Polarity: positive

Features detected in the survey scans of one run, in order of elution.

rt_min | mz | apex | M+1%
2.42 | 121.084 | 6.1e0 | -
2.43 | 114.972 | 1.4e1 | -
2.44 | 130.050 | 5.1e0 | -
2.44 | 155.977 | 4.1e0 | -
2.44 | 143.078 | 3.8e0 | -
2.45 | 322.083 | 1.1e1 | -
2.46 | 187.057 | 2.0e1 | -
2.48 | 158.004 | 1.4e1 | -
2.49 | 145.929 | 1.3e1 | -
2.49 | 115.966 | 8.1e0 | -
2.49 | 391.274 | 4.1e0 | -
2.50 | 215.135 | 9.3e0 | -
2.50 | 304.154 | 6.1e0 | -
2.50 | 129.995 | 5.1e0 | -
2.50 | 131.967 | 3.0e0 | -
2.51 | 189.958 | 3.2e1 | -
2.51 | 452.184 | 1.2e1 | -
2.51 | 115.960 | 9.6e0 | -
2.51 | 112.017 | 5.1e0 | -
2.52 | 100.511 | 5.1e0 | -
2.53 | 348.890 | 4.1e0 | -
2.55 | 110.019 | 8.1e0 | -
2.55 | 107.045 | 7.3e0 | -
2.55 | 131.051 | 4.4e1 | -
2.56 | 103.052 | 1.7e1 | -
2.57 | 338.105 | 1.9e1 | -
2.57 | 111.986 | 7.1e0 | -
2.57 | 331.177 | 5.1e0 | -
2.58 | 116.066 | 4.3e0 | -
2.59 | 145.933 | 9.1e0 | -
2.59 | 117.939 | 6.1e0 | -
2.59 | 100.075 | 5.1e0 | -
2.59 | 195.912 | 5.1e0 | -
2.60 | 137.061 | 3.7e1 | -
2.60 | 111.021 | 1.8e1 | -
2.60 | 454.175 | 4.1e0 | -
2.60 | 128.952 | 4.1e1 | -
2.61 | 115.967 | 1.2e1 | -
2.61 | 100.510 | 5.1e0 | -
2.63 | 102.017 | 9.1e0 | -
2.64 | 148.059 | 5.1e0 | -
2.65 | 141.961 | 3.5e1 | -
2.65 | 114.073 | 5.9e0 | -
2.66 | 143.959 | 8.2e0 | -
2.66 | 137.014 | 8.1e0 | -
2.66 | 281.060 | 4.1e0 | -
2.68 | 142.970 | 4.1e0 | -
2.68 | 137.968 | 4.1e0 | -
2.69 | 112.957 | 7.1e0 | -
2.70 | 441.145 | 1.5e1 | -
2.70 | 149.036 | 3.0e0 | -
2.71 | 422.169 | 2.4e1 | -
2.71 | 126.970 | 5.1e0 | -
2.72 | 114.971 | 2.2e1 | -
2.72 | 145.938 | 1.4e1 | -
2.72 | 110.021 | 1.1e1 | -
2.73 | 258.880 | 6.1e0 | -
2.75 | 100.504 | 8.1e0 | -
2.75 | 102.094 | 5.1e0 | -
2.75 | 116.073 | 3.0e0 | -
2.76 | 291.096 | 5.7e0 | -
2.77 | 308.094 | 2.2e1 | -
2.78 | 145.931 | 1.3e1 | -
2.79 | 330.989 | 9.1e0 | -
2.79 | 171.996 | 9.1e0 | -
2.80 | 186.958 | 3.3e1 | -
2.80 | 177.063 | 6.1e0 | -
2.81 | 100.504 | 8.1e0 | -
2.81 | 112.015 | 8.1e0 | -
2.81 | 213.168 | 7.1e0 | -
2.82 | 156.966 | 1.0e1 | -
2.82 | 117.932 | 6.1e0 | -
2.84 | 231.967 | 1.1e1 | -
2.84 | 100.512 | 5.1e0 | -
2.85 | 111.019 | 2.2e1 | -
2.85 | 110.016 | 8.1e0 | -
2.85 | 215.146 | 6.1e0 | -
2.86 | 204.138 | 9.1e0 | -
2.86 | 136.075 | 3.0e0 | -
2.87 | 281.105 | 1.3e1 | -
2.87 | 163.091 | 5.1e0 | -
2.88 | 189.124 | 2.4e1 | -
2.91 | 360.210 | 1.7e1 | -
2.91 | 185.167 | 5.1e0 | -
2.92 | 114.077 | 7.1e0 | -
2.93 | 243.133 | 1.8e1 | -
2.93 | 135.104 | 1.6e1 | -
2.93 | 145.935 | 1.0e1 | -
2.94 | 156.963 | 1.0e1 | -
2.94 | 336.117 | 3.0e0 | -
2.95 | 186.956 | 3.9e1 | -
2.95 | 143.956 | 7.1e0 | -
2.97 | 111.968 | 6.6e0 | -
2.97 | 138.970 | 4.1e0 | -
2.98 | 186.961 | 2.7e1 | -
2.98 | 171.985 | 6.1e0 | -
2.98 | 116.069 | 5.1e0 | -
3.00 | 141.960 | 3.6e1 | -
3.00 | 158.003 | 1.9e1 | -
3.00 | 114.969 | 8.1e0 | -
3.01 | 293.093 | 3.0e0 | -
3.02 | 169.980 | 1.0e1 | -
3.02 | 146.066 | 8.8e0 | -
3.02 | 195.913 | 3.0e0 | -
3.03 | 179.064 | 3.9e0 | -
3.03 | 141.051 | 3.6e0 | -
3.04 | 143.959 | 9.1e0 | -
3.04 | 147.046 | 3.0e0 | -
3.06 | 149.956 | 4.1e0 | -
3.07 | 117.942 | 1.3e1 | -
3.08 | 206.047 | 1.6e1 | -
3.09 | 142.958 | 4.1e0 | -
3.09 | 102.129 | 4.1e0 | -
3.11 | 145.930 | 9.1e0 | -
3.11 | 130.011 | 7.1e0 | -
3.11 | 402.226 | 4.1e0 | -
3.13 | 159.966 | 1.3e1 | -
3.13 | 111.985 | 1.1e1 | -
3.13 | 111.520 | 3.0e0 | -
3.14 | 158.007 | 2.3e1 | -
3.14 | 110.021 | 7.1e0 | -
3.14 | 187.951 | 3.0e0 | -
3.15 | 597.133 | 4.1e0 | -
3.16 | 701.176 | 4.1e0 | -
3.16 | 163.097 | 3.0e0 | -
3.20 | 209.091 | 1.7e1 | -
3.20 | 110.017 | 1.0e1 | -
3.21 | 102.012 | 8.1e0 | -
3.21 | 126.965 | 4.1e0 | -
3.22 | 112.015 | 1.2e1 | -
3.23 | 115.965 | 1.3e1 | -
3.23 | 114.087 | 3.0e0 | -
3.24 | 389.234 | 7.1e0 | -
3.25 | 139.968 | 4.1e0 | -
3.25 | 236.934 | 4.1e0 | -
3.26 | 260.192 | 4.1e0 | -
3.26 | 115.074 | 2.2e1 | -
3.27 | 186.958 | 3.4e1 | -
3.27 | 159.963 | 1.3e1 | -
3.28 | 743.194 | 9.1e0 | -
3.28 | 130.005 | 8.1e0 | -
3.28 | 131.969 | 3.0e0 | -
3.30 | 100.511 | 1.0e1 | -
3.31 | 110.019 | 1.1e1 | -
3.31 | 102.092 | 6.1e0 | -
3.31 | 142.966 | 4.1e0 | -
3.32 | 171.066 | 1.9e1 | -
3.32 | 156.969 | 1.0e1 | -
3.33 | 513.047 | 1.1e1 | -
3.34 | 261.148 | 3.9e1 | -
3.35 | 222.120 | 3.2e1 | -
3.36 | 205.086 | 1.6e1 | -
3.37 | 190.052 | 1.3e1 | -
3.37 | 117.935 | 8.1e0 | -
3.37 | 202.945 | 5.1e0 | -
3.38 | 365.170 | 5.1e0 | -
3.40 | 128.953 | 4.2e1 | -
3.40 | 551.919 | 2.6e1 | -
3.40 | 159.958 | 1.3e1 | -
3.40 | 171.991 | 7.1e0 | -
3.40 | 332.022 | 3.0e0 | -
3.40 | 552.944 | 3.0e0 | -
3.41 | 111.985 | 1.3e1 | -
3.41 | 154.994 | 8.1e0 | -
3.43 | 158.002 | 2.5e1 | -
3.43 | 147.045 | 1.6e1 | -
3.44 | 130.007 | 7.1e0 | -
3.44 | 339.130 | 6.1e0 | -
3.44 | 303.880 | 3.0e0 | -
3.46 | 149.961 | 4.1e0 | -
3.47 | 100.507 | 9.1e0 | -
3.48 | 186.955 | 3.3e1 | -
3.48 | 389.252 | 4.1e0 | -
3.49 | 111.019 | 3.1e1 | -
3.49 | 162.020 | 4.1e0 | -
3.50 | 612.163 | 1.6e1 | -
3.50 | 727.165 | 7.1e0 | -
3.51 | 111.981 | 1.3e1 | -
3.51 | 202.952 | 8.1e0 | -
3.51 | 236.940 | 7.1e0 | -
3.53 | 143.953 | 6.1e0 | -
3.53 | 128.950 | 3.6e1 | -
3.54 | 112.017 | 1.4e1 | -
3.54 | 163.099 | 6.1e0 | -
3.54 | 416.262 | 5.1e0 | -
3.55 | 117.093 | 2.7e1 | -
3.56 | 169.981 | 8.5e0 | -
3.57 | 171.155 | 4.1e0 | -
3.58 | 156.960 | 1.2e1 | -
3.59 | 635.569 | 9.1e0 | -
3.59 | 143.965 | 9.1e0 | -
3.60 | 635.076 | 2.3e1 | -
3.61 | 603.140 | 3.8e1 | -
3.61 | 427.165 | 2.1e1 | -
3.61 | 564.156 | 1.6e1 | -
3.61 | 102.014 | 1.0e1 | -
3.62 | 112.959 | 8.1e0 | -
3.64 | 114.970 | 1.1e1 | -
3.64 | 128.950 | 3.6e1 | -
3.64 | 130.161 | 1.4e1 | -
3.64 | 112.014 | 1.1e1 | -
3.64 | 171.997 | 1.0e1 | -
3.64 | 728.198 | 7.1e0 | -
3.65 | 100.510 | 1.0e1 | -
3.66 | 154.990 | 1.3e1 | -
3.66 | 143.958 | 7.6e0 | -
3.67 | 467.118 | 2.8e1 | -
3.68 | 293.119 | 3.8e1 | -
3.68 | 141.962 | 3.3e1 | -
3.68 | 114.070 | 6.1e0 | -
3.69 | 208.937 | 4.1e0 | -
3.70 | 112.019 | 1.5e1 | -
3.70 | 147.048 | 1.3e1 | -
3.70 | 139.981 | 3.0e0 | -
3.71 | 115.968 | 1.4e1 | -
3.71 | 159.968 | 1.3e1 | -
3.72 | 437.202 | 2.6e1 | -
3.72 | 158.008 | 1.7e1 | -
3.72 | 114.969 | 1.1e1 | -
3.73 | 149.022 | 3.0e0 | -
3.74 | 186.962 | 3.4e1 | -
3.75 | 117.936 | 1.3e1 | -
3.75 | 114.974 | 1.2e1 | -
3.76 | 112.019 | 1.3e1 | -
3.76 | 114.078 | 4.1e0 | -
3.77 | 743.202 | 2.9e1 | -
3.77 | 127.043 | 3.0e0 | -
3.78 | 452.168 | 1.7e1 | -
3.78 | 100.506 | 8.1e0 | -
3.79 | 158.000 | 1.6e1 | -
3.80 | 682.088 | 9.1e0 | -
3.80 | 652.091 | 7.1e0 | -
3.81 | 599.155 | 1.0e1 | -
3.81 | 182.962 | 7.9e0 | -
3.81 | 110.019 | 1.2e1 | -
3.81 | 744.241 | 6.1e0 | -
3.82 | 128.951 | 4.1e1 | -
3.82 | 186.960 | 3.1e1 | -
3.82 | 114.072 | 6.1e0 | -
3.84 | 130.009 | 8.0e0 | -
3.85 | 318.034 | 1.8e1 | -
3.85 | 410.198 | 1.2e1 | -
3.86 | 635.068 | 4.4e1 | -
3.86 | 603.125 | 4.1e1 | -
3.86 | 582.748 | 3.6e1 | -
3.86 | 406.163 | 1.9e1 | -
3.88 | 587.133 | 3.5e1 | -
3.88 | 330.554 | 1.9e1 | -
3.90 | 102.016 | 8.1e0 | -
3.92 | 385.127 | 3.5e1 | -
3.92 | 545.043 | 2.3e1 | -
3.92 | 631.157 | 8.6e0 | -
3.92 | 209.155 | 3.1e1 | -
3.92 | 663.075 | 2.3e1 | -
3.92 | 332.535 | 1.0e1 | -
3.93 | 675.810 | 4.1e0 | -
3.94 | 117.934 | 7.1e0 | -
3.95 | 159.967 | 1.1e1 | -
3.96 | 114.968 | 1.2e1 | -
3.97 | 640.279 | 2.5e1 | -
3.97 | 110.015 | 1.0e1 | -
3.97 | 114.074 | 4.1e0 | -
3.97 | 727.217 | 2.1e1 | -
3.97 | 112.013 | 1.1e1 | -
3.97 | 116.977 | 3.0e0 | -
3.98 | 552.301 | 1.9e1 | -
4.02 | 158.002 | 2.2e1 | -
4.02 | 597.171 | 1.6e1 | -
4.03 | 128.954 | 3.8e1 | -
4.03 | 186.957 | 3.1e1 | -
4.03 | 100.510 | 9.7e0 | -
4.03 | 653.313 | 3.6e1 | -
4.03 | 388.044 | 1.4e1 | -
4.03 | 169.980 | 9.1e0 | -
4.04 | 660.794 | 1.3e1 | -
4.04 | 143.959 | 9.1e0 | -
4.06 | 569.184 | 1.4e1 | -
4.06 | 310.039 | 8.1e0 | -
4.07 | 143.108 | 6.1e0 | -
4.08 | 728.197 | 3.8e1 | -
4.08 | 112.019 | 1.2e1 | -
4.08 | 197.113 | 1.1e1 | -
4.08 | 130.011 | 8.3e0 | -
4.09 | 141.959 | 3.1e1 | -
4.09 | 640.272 | 1.3e1 | -
4.10 | 643.152 | 6.1e0 | -
4.12 | 151.040 | 3.2e1 | -
4.12 | 158.003 | 1.7e1 | -
4.13 | 465.087 | 1.0e1 | -
4.13 | 117.934 | 5.1e0 | -
4.14 | 156.966 | 9.0e0 | -
4.15 | 610.264 | 3.5e1 | -
4.15 | 330.555 | 3.3e1 | -
4.16 | 566.768 | 3.6e1 | -
4.16 | 565.924 | 1.9e1 | -
4.16 | 445.116 | 1.7e1 | -
4.21 | 177.057 | 2.3e1 | -
4.21 | 100.510 | 9.9e0 | -
4.21 | 117.967 | 5.1e0 | -
4.21 | 117.937 | 5.1e0 | -
4.22 | 141.960 | 3.4e1 | -
4.22 | 186.959 | 3.2e1 | -
4.23 | 158.009 | 1.9e1 | -
4.23 | 112.015 | 1.5e1 | -
4.24 | 593.154 | 2.2e1 | -
4.24 | 130.006 | 6.1e0 | -
4.26 | 102.096 | 5.1e0 | -
4.27 | 449.121 | 3.3e1 | -
4.28 | 618.153 | 3.3e1 | -
4.28 | 325.046 | 3.1e1 | -
4.28 | 171.989 | 8.1e0 | -
4.29 | 619.127 | 2.5e1 | -
4.31 | 186.957 | 3.4e1 | -
4.31 | 151.041 | 6.1e0 | -
4.34 | 593.142 | 2.1e1 | -
4.35 | 169.978 | 1.2e1 | -
4.35 | 117.936 | 5.0e0 | -
4.36 | 128.955 | 3.9e1 | -
4.36 | 611.160 | 3.3e1 | -
4.37 | 141.964 | 3.1e1 | -
4.37 | 115.971 | 1.1e1 | -
4.38 | 105.032 | 3.5e1 | -
4.39 | 567.153 | 7.1e0 | -
4.40 | 577.149 | 1.8e1 | -
4.40 | 520.337 | 1.7e1 | -
4.40 | 158.004 | 1.6e1 | -
4.41 | 801.188 | 2.9e1 | -
4.41 | 1435.286 | 2.4e1 | -
4.41 | 631.359 | 7.1e0 | -
4.41 | 624.158 | 3.2e1 | -
4.41 | 421.067 | 1.4e1 | -
4.41 | 225.145 | 1.1e1 | -
4.42 | 841.138 | 3.7e1 | -
4.42 | 840.120 | 3.7e1 | -
4.42 | 143.108 | 1.0e1 | -
4.45 | 579.172 | 3.9e1 | -
4.45 | 141.962 | 3.7e1 | -
4.45 | 169.978 | 8.1e0 | -
4.45 | 123.079 | 4.1e0 | -
4.46 | 111.983 | 1.6e1 | -
4.46 | 112.963 | 1.4e1 | -
4.46 | 102.017 | 9.3e0 | -
4.46 | 143.954 | 6.3e0 | -
4.46 | 128.951 | 3.2e1 | -
4.46 | 804.448 | 1.6e1 | -
4.47 | 155.038 | 8.5e0 | -
4.49 | 158.005 | 1.7e1 | -
4.49 | 737.407 | 1.5e1 | -
4.49 | 112.018 | 1.3e1 | -
4.49 | 139.982 | 5.7e0 | -
4.51 | 145.930 | 1.2e1 | -
4.52 | 802.228 | 1.7e1 | -
4.52 | 579.165 | 2.8e1 | -
4.52 | 115.966 | 1.3e1 | -
4.53 | 110.019 | 1.4e1 | -
4.53 | 102.009 | 6.1e0 | -
4.54 | 139.986 | 9.1e0 | -
4.56 | 100.512 | 9.1e0 | -
4.57 | 158.010 | 1.6e1 | -
4.57 | 147.045 | 1.1e1 | -
4.57 | 208.949 | 6.1e0 | -
4.57 | 609.185 | 2.7e1 | -
4.57 | 480.202 | 7.5e0 | -
4.59 | 111.985 | 1.9e1 | -
4.59 | 316.230 | 1.1e1 | -
4.61 | 581.159 | 2.8e1 | -
4.61 | 111.018 | 2.8e1 | -
4.61 | 131.968 | 5.1e0 | -
4.63 | 112.015 | 1.9e1 | -
4.63 | 611.160 | 2.8e1 | -
4.63 | 115.969 | 1.0e1 | -
4.63 | 590.110 | 9.1e0 | -
4.64 | 554.222 | 1.2e1 | -
4.65 | 312.132 | 2.9e1 | -
4.65 | 522.207 | 1.2e1 | -
4.65 | 565.158 | 8.1e0 | -
4.65 | 100.013 | 6.0e0 | -
4.66 | 176.965 | 4.1e0 | -
4.67 | 114.971 | 1.3e1 | -
4.69 | 117.934 | 7.1e0 | -
4.73 | 100.508 | 9.1e0 | -
4.73 | 140.957 | 5.7e0 | -
4.74 | 735.891 | 1.1e1 | -
4.74 | 374.142 | 6.1e0 | -
4.75 | 141.962 | 3.6e1 | -
4.75 | 111.983 | 1.2e1 | -
4.75 | 907.249 | 7.1e0 | -
4.76 | 117.963 | 6.2e0 | -
4.77 | 128.955 | 4.3e1 | -
4.77 | 158.003 | 2.0e1 | -
4.77 | 184.978 | 5.1e0 | -
4.78 | 102.029 | 4.2e0 | -
4.79 | 169.976 | 1.5e1 | -
4.79 | 111.516 | 6.1e0 | -
4.79 | 100.010 | 5.1e0 | -
4.79 | 186.960 | 4.0e1 | -
4.79 | 171.994 | 1.0e1 | -
4.79 | 405.183 | 4.1e0 | -
4.81 | 207.067 | 1.9e1 | -
4.81 | 758.167 | 5.1e0 | -
